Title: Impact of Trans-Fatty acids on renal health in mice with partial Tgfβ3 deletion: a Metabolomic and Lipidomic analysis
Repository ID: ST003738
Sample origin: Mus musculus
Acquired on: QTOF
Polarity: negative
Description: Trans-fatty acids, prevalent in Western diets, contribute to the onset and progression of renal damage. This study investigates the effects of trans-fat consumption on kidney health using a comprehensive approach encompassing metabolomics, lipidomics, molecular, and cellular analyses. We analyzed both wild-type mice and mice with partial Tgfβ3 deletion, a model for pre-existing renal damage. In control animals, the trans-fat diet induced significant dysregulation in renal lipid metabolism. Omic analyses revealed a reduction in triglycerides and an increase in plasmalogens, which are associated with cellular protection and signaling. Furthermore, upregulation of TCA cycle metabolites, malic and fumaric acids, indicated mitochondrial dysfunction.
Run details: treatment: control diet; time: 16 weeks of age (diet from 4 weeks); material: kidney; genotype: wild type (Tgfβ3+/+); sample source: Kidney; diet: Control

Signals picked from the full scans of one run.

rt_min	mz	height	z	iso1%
2.97	578.218	1.2e3	-	-
2.98	235.926	1.5e3	-	-
3.00	271.228	2.4e3	-	-
3.00	269.213	1.3e3	-	-
3.02	363.177	1.1e3	-	-
3.03	522.284	1.9e3	-	-
3.05	639.396	1.1e3	-	-
3.07	506.325	1.8e3	1	37
3.07	221.973	9.9e2	-	-
3.13	262.859	1.4e3	-	-
3.15	466.295	1.5e3	-	-
3.17	207.977	1.0e3	-	-
3.20	365.237	1.6e3	-	-
3.22	256.954	1.8e3	-	-
3.27	445.239	1.1e3	-	-
3.28	172.867	9.9e2	-	-
3.30	554.346	1.6e3	1	37
3.30	432.279	1.0e3	-	-
3.32	235.925	1.9e3	-	-
3.32	331.028	1.4e3	-	-
3.37	262.858	1.1e3	-	-
3.38	100.953	1.4e3	-	-
3.40	253.217	1.5e3	-	-
3.40	399.148	1.2e3	-	-
3.40	430.167	1.1e3	-	-
3.40	295.228	9.6e2	-	-
3.42	415.193	1.3e3	-	-
3.43	389.194	1.5e3	-	-
3.43	444.146	9.9e2	-	-
3.48	477.067	1.2e3	-	-
3.50	466.330	1.2e3	-	-
3.55	182.897	1.3e3	-	-
3.55	299.025	1.0e3	-	-
3.57	511.304	1.4e3	-	-
3.58	807.219	2.0e3	1	37
3.62	352.857	2.4e3	-	-
3.62	119.010	1.1e3	-	-
3.63	806.216	3.0e3	-	-
3.65	401.292	1.4e3	-	-
3.65	230.956	9.9e2	-	-
3.67	471.255	3.4e3	1	26
3.67	490.179	3.2e3	-	-
3.67	445.254	1.5e3	-	-
3.67	498.212	1.3e3	-	-
3.70	229.011	1.1e3	-	-
3.72	123.005	1.2e3	-	-
3.72	99.945	1.0e3	-	-
3.73	330.031	1.9e3	-	-
3.77	221.968	1.1e3	-	-
3.80	473.164	3.1e3	1	35
3.80	504.183	2.7e3	-	-
3.80	610.373	1.6e3	-	-
3.80	461.214	1.5e3	-	-
3.80	611.255	1.0e3	-	-
3.82	463.209	2.8e3	1	25
3.82	580.234	2.6e3	1	37
3.82	625.232	2.2e3	-	-
3.82	395.221	2.1e3	-	-
3.82	489.208	2.1e3	-	-
3.82	518.162	1.9e3	1	38
3.82	578.284	1.1e3	-	-
3.82	666.219	1.0e3	-	-
3.83	552.367	1.4e3	-	-
3.83	579.228	1.4e3	-	-
3.87	508.213	1.1e3	-	-
3.87	626.232	1.0e3	-	-
3.88	439.209	3.9e3	1	29
3.88	465.207	3.1e3	-	-
3.88	568.196	1.6e3	-	-
3.88	642.217	1.5e3	1	42
3.88	439.134	1.5e3	-	-
3.88	451.228	1.4e3	-	-
3.88	491.185	1.2e3	-	-
3.88	446.155	1.0e3	-	-
3.90	437.212	2.9e3	1	27
3.90	623.217	2.6e3	-	-
3.90	371.221	2.5e3	-	-
3.90	466.166	2.1e3	1	38
3.90	433.191	2.0e3	-	-
3.90	505.205	1.5e3	-	-
3.90	347.221	1.4e3	-	-
3.90	415.135	1.4e3	-	-
3.90	409.191	1.3e3	-	-
3.90	492.178	1.3e3	-	-
3.90	484.213	1.2e3	-	-
3.90	587.091	1.1e3	-	-
3.90	487.232	1.1e3	-	-
3.90	571.095	1.0e3	-	-
3.92	389.209	2.2e3	-	-
3.92	427.229	2.0e3	-	-
3.92	460.132	1.2e3	-	-
3.92	442.164	1.2e3	-	-
3.92	542.091	1.2e3	-	-
3.92	381.173	1.1e3	-	-
3.93	546.282	2.9e3	1	34
3.93	618.217	2.6e3	1	62
3.93	624.223	2.1e3	-	-
3.93	466.208	1.3e3	-	-
3.93	516.184	1.0e3	-	-
3.95	668.287	1.3e3	-	-
3.95	262.912	1.0e3	-	-
3.97	352.861	1.8e3	-	-
3.97	608.039	1.5e3	-	-
3.98	636.350	2.8e3	1	35
3.98	184.950	1.7e3	-	-
3.98	713.284	1.7e3	1	48
4.00	620.332	1.2e3	-	-
4.02	152.995	1.6e3	-	-
4.02	292.981	1.0e3	-	-
4.05	176.950	1.1e3	-	-
4.08	117.932	9.8e2	-	-
4.10	433.967	1.2e3	-	-
4.13	311.963	9.7e2	-	-
4.15	409.272	2.4e3	1	26
4.15	352.858	2.2e3	-	-
4.17	506.325	1.0e3	-	-
4.20	235.925	1.9e3	-	-
4.20	221.970	1.1e3	-	-
4.20	336.860	9.7e2	-	-
4.23	100.953	1.2e3	-	-
4.25	119.010	1.1e3	-	-
4.27	283.008	1.2e3	-	-
4.27	255.943	1.0e3	-	-
4.28	263.867	1.1e3	-	-
4.32	349.128	9.7e2	-	-
4.33	258.916	1.1e3	-	-
4.35	299.260	1.1e3	-	-
4.38	323.221	1.5e3	-	-
4.38	469.151	1.1e3	-	-
4.40	403.228	3.2e3	1	22
4.40	365.210	2.3e3	-	-
4.40	442.167	1.6e3	1	38
4.40	313.183	1.5e3	-	-
4.40	363.214	1.5e3	-	-
4.40	563.091	1.4e3	1	45
4.40	437.232	1.3e3	-	-
4.40	455.206	1.3e3	-	-
4.40	491.245	9.8e2	-	-
4.42	594.217	3.6e3	1	43
4.42	385.192	2.1e3	1	30
4.42	391.135	2.0e3	1	31
4.42	357.173	1.9e3	-	-
4.42	436.132	1.8e3	-	-
4.42	463.231	1.7e3	1	31
4.42	418.165	1.6e3	-	-
4.42	166.995	1.6e3	-	-
4.42	518.091	1.4e3	-	-
4.42	656.396	1.2e3	-	-
4.42	565.263	1.1e3	1	45
4.42	531.121	1.1e3	-	-
4.42	467.191	1.1e3	-	-
4.42	510.161	1.1e3	-	-
4.42	356.166	1.0e3	-	-
4.43	481.206	2.5e3	1	21
4.43	492.185	1.3e3	-	-
4.43	422.153	1.3e3	-	-
4.45	460.213	1.8e3	1	40
4.45	547.095	1.4e3	-	-
4.45	549.104	9.8e2	-	-
4.50	225.004	1.3e3	-	-
4.55	451.284	3.6e3	1	30
4.58	340.985	1.3e3	-	-
4.58	202.929	1.0e3	-	-
4.65	119.010	9.9e2	-	-
4.68	144.959	1.0e3	-	-
4.70	292.980	1.1e3	-	-
4.70	466.328	1.0e3	-	-
4.72	444.021	9.7e2	-	-
4.72	310.986	9.6e2	-	-
4.73	226.966	9.6e2	-	-
4.75	463.289	1.5e3	-	-
4.75	176.952	1.2e3	-	-
4.78	147.965	3.1e3	-	-
4.78	221.972	1.1e3	-	-
4.80	311.963	9.9e2	-	-
4.82	429.048	3.4e3	-	-
4.82	152.901	1.5e3	-	-
4.85	582.378	1.3e3	1	33
4.88	503.067	2.2e3	-	-
4.90	415.228	2.7e3	1	23
4.90	417.152	1.3e3	-	-
4.90	573.112	1.0e3	-	-
4.90	518.201	9.7e2	-	-
4.92	472.177	3.6e3	1	30
4.92	349.237	1.5e3	-	-
4.92	486.228	1.0e3	-	-
4.92	444.180	9.6e2	-	-
4.93	620.232	2.0e3	1	52
4.93	429.244	1.6e3	1	28
4.93	411.206	1.6e3	-	-
4.93	391.224	1.3e3	-	-
4.93	468.183	1.2e3	-	-
4.93	448.168	1.1e3	-	-
4.93	383.189	1.0e3	-	-
4.93	242.976	9.7e2	-	-
4.95	625.105	1.2e3	-	-
4.95	507.222	1.1e3	-	-
4.95	489.248	1.1e3	-	-
4.95	495.167	1.0e3	-	-
4.97	652.102	1.2e3	-	-
4.97	61.989	9.7e2	-	-
4.98	492.195	3.0e3	1	37
4.98	447.272	1.7e3	-	-
4.98	500.228	9.7e2	-	-
5.00	570.210	1.6e3	1	33
5.00	477.305	1.2e3	-	-
5.00	482.166	1.1e3	-	-
5.10	176.951	1.1e3	-	-
5.12	236.952	9.6e2	-	-
5.13	258.916	9.9e2	-	-
5.15	651.104	1.8e3	-	-
5.17	119.010	1.2e3	-	-
5.18	255.943	1.1e3	-	-
5.20	331.264	1.2e3	-	-
5.28	221.975	1.1e3	-	-
5.30	256.012	1.3e3	-	-
5.32	430.007	2.3e3	-	-
5.35	551.086	1.1e3	-	-
5.37	299.025	1.3e3	-	-
5.40	100.953	1.4e3	-	-
5.40	152.900	1.3e3	-	-
5.40	207.976	1.1e3	-	-
5.43	182.955	9.8e2	-	-
5.47	149.908	2.2e3	-	-
5.47	96.939	9.8e2	-	-
5.48	152.979	2.2e3	-	-
5.48	550.282	1.4e3	-	-
5.50	210.950	3.2e3	-	-
5.52	90.998	2.4e3	-	-
5.53	681.060	2.1e3	-	-
5.53	244.972	1.9e3	-	-
5.55	198.966	2.4e3	-	-
5.55	151.923	1.9e3	-	-
5.55	131.897	1.0e3	-	-
5.57	236.951	1.3e3	-	-
5.58	258.916	9.9e2	-	-
5.63	176.951	1.3e3	-	-
5.65	401.975	1.1e3	-	-
5.70	295.993	2.0e3	-	-
5.73	327.034	1.1e3	-	-
5.77	119.010	1.1e3	-	-
5.77	117.933	1.0e3	-	-
5.82	596.394	1.4e3	1	43
5.88	172.991	1.1e3	-	-
5.88	363.929	9.9e2	-	-
5.92	100.953	1.3e3	-	-
5.93	551.359	2.4e3	1	40
5.93	577.086	1.7e3	-	-
5.93	118.941	9.9e2	-	-
5.97	263.867	1.1e3	-	-
6.02	310.986	1.0e3	-	-
6.03	255.943	9.9e2	-	-
6.05	430.048	1.5e3	-	-
6.05	119.010	1.1e3	-	-
6.09	296.992	1.2e3	-	-
6.12	248.964	1.0e3	-	-
6.17	311.963	1.1e3	-	-
6.17	138.945	9.9e2	-	-
6.19	479.321	2.6e3	1	41
6.19	117.932	9.9e2	-	-
6.20	152.902	1.2e3	-	-
6.20	185.884	1.1e3	-	-
6.25	475.196	1.4e3	-	-
6.25	575.127	1.2e3	-	-
6.25	546.123	9.8e2	-	-
6.25	520.215	9.7e2	-	-
6.27	413.222	1.6e3	-	-
6.27	497.182	1.1e3	-	-
6.29	417.244	2.7e3	1	27
6.29	622.248	2.2e3	1	54
6.29	431.259	2.2e3	-	-
6.29	488.244	1.5e3	-	-
6.29	385.203	1.4e3	-	-
6.29	419.166	1.4e3	-	-
6.29	509.237	1.4e3	-	-
6.29	464.164	1.2e3	-	-
6.29	470.197	1.2e3	-	-
6.29	491.263	1.1e3	-	-
6.29	591.121	1.1e3	-	-
6.29	393.241	1.1e3	-	-
6.30	351.252	1.7e3	-	-
6.30	152.898	1.2e3	-	-
6.30	446.195	1.1e3	-	-
6.30	327.958	1.0e3	-	-
6.32	538.191	1.1e3	-	-
6.32	221.973	9.9e2	-	-
6.37	221.970	1.1e3	-	-
6.40	239.905	2.0e3	-	-
6.50	437.815	1.3e3	-	-
6.55	176.979	1.4e3	-	-
6.57	68.996	9.7e2	-	-
6.59	173.871	2.1e3	-	-
6.60	263.869	1.0e3	-	-
6.62	299.025	1.2e3	-	-
6.62	283.008	1.1e3	-	-
6.64	195.913	1.2e3	-	-
6.64	330.977	1.2e3	-	-
6.65	176.953	1.1e3	-	-
6.69	255.942	1.1e3	-	-
6.70	281.966	1.3e3	-	-
6.74	164.930	1.6e3	-	-
6.75	137.899	9.6e2	-	-
6.79	217.861	2.5e3	-	-
6.80	145.898	1.0e3	-	-
6.82	196.970	1.6e3	-	-
6.82	682.058	1.6e3	-	-
6.82	209.929	1.3e3	-	-
6.84	607.041	2.1e3	-	-
6.84	201.896	9.9e2	-	-
6.85	256.954	2.0e3	-	-
6.85	176.952	1.2e3	-	-
6.87	680.059	3.4e3	-	-
6.90	180.900	2.3e3	-	-
6.92	672.027	1.3e3	-	-
6.92	311.963	1.0e3	-	-
6.95	236.952	1.4e3	-	-
6.99	198.892	9.6e2	-	-
7.00	58.959	3.6e3	-	-
7.00	150.915	1.3e3	-	-
7.05	207.976	1.1e3	-	-
7.05	671.030	1.0e3	-	-
7.07	152.900	1.3e3	-	-
7.09	578.084	1.0e3	-	-
7.09	119.010	1.0e3	-	-
7.10	726.120	1.4e3	-	-
7.10	221.975	1.3e3	-	-
7.17	292.982	1.1e3	-	-
7.24	352.859	2.9e3	-	-
7.29	129.881	1.5e3	-	-
7.30	235.926	2.9e3	-	-
7.30	221.969	1.0e3	-	-
7.34	281.967	1.4e3	-	-
7.35	282.011	2.3e3	-	-
7.39	460.003	2.4e3	-	-
7.42	326.904	9.6e2	-	-
7.47	652.101	1.1e3	-	-
7.49	237.020	1.4e3	-	-
7.52	119.010	1.2e3	-	-
7.52	621.438	1.0e3	-	-
7.52	92.902	1.0e3	-	-
7.55	357.027	2.2e3	-	-
7.55	431.006	1.0e3	-	-
7.55	327.962	9.8e2	-	-
7.57	225.004	1.4e3	-	-
7.64	699.124	1.0e3	-	-
7.67	256.953	1.9e3	-	-
7.67	736.519	1.6e3	-	-
7.69	330.978	1.4e3	-	-
7.70	175.960	9.7e2	-	-
7.75	377.949	1.0e3	-	-
7.79	533.023	2.6e3	-	-
7.79	258.916	1.2e3	-	-
7.80	191.954	2.8e3	-	-
7.80	225.005	1.0e3	-	-
7.82	746.046	1.5e3	-	-
7.85	356.030	3.6e3	-	-
7.87	376.951	1.5e3	-	-
7.87	386.983	1.2e3	-	-
7.90	670.029	1.7e3	-	-
7.94	236.951	1.2e3	-	-
7.95	579.391	3.6e3	1	36
7.97	365.920	9.9e2	-	-
8.02	444.021	1.2e3	-	-
8.04	301.932	1.5e3	-	-
8.04	119.010	1.0e3	-	-
8.07	193.030	1.7e3	-	-
8.07	221.975	1.3e3	-	-
8.07	504.067	9.8e2	-	-
8.09	523.989	1.5e3	-	-
8.09	182.897	1.2e3	-	-
8.12	371.005	1.1e3	-	-
8.12	327.961	1.0e3	-	-
8.14	183.011	1.3e3	-	-
8.14	505.802	9.6e2	-	-
8.19	835.557	1.2e3	1	70
8.27	293.987	2.7e3	-	-
8.29	225.917	1.6e3	-	-
8.30	145.897	9.9e2	-	-
8.32	221.969	1.2e3	-	-
8.34	119.010	9.7e2	-	-
8.35	164.931	1.3e3	-	-
8.39	596.011	2.0e3	-	-
8.39	448.976	1.8e3	-	-
8.40	310.986	1.1e3	-	-
8.42	727.118	1.1e3	1	44
8.44	725.122	1.8e3	-	-
8.45	221.976	1.1e3	-	-
8.45	369.012	1.0e3	-	-
8.47	754.077	3.7e3	-	-
8.52	804.068	9.6e2	1	73
8.54	281.966	1.4e3	-	-
8.55	755.078	2.5e3	-	-
8.57	381.988	2.5e3	-	-
8.60	745.048	1.3e3	-	-
8.62	339.988	3.0e3	-	-
8.62	258.918	9.9e2	-	-
8.64	117.932	1.1e3	-	-
8.64	259.022	1.1e3	-	-
8.65	352.859	2.8e3	-	-
8.70	370.004	2.6e3	-	-
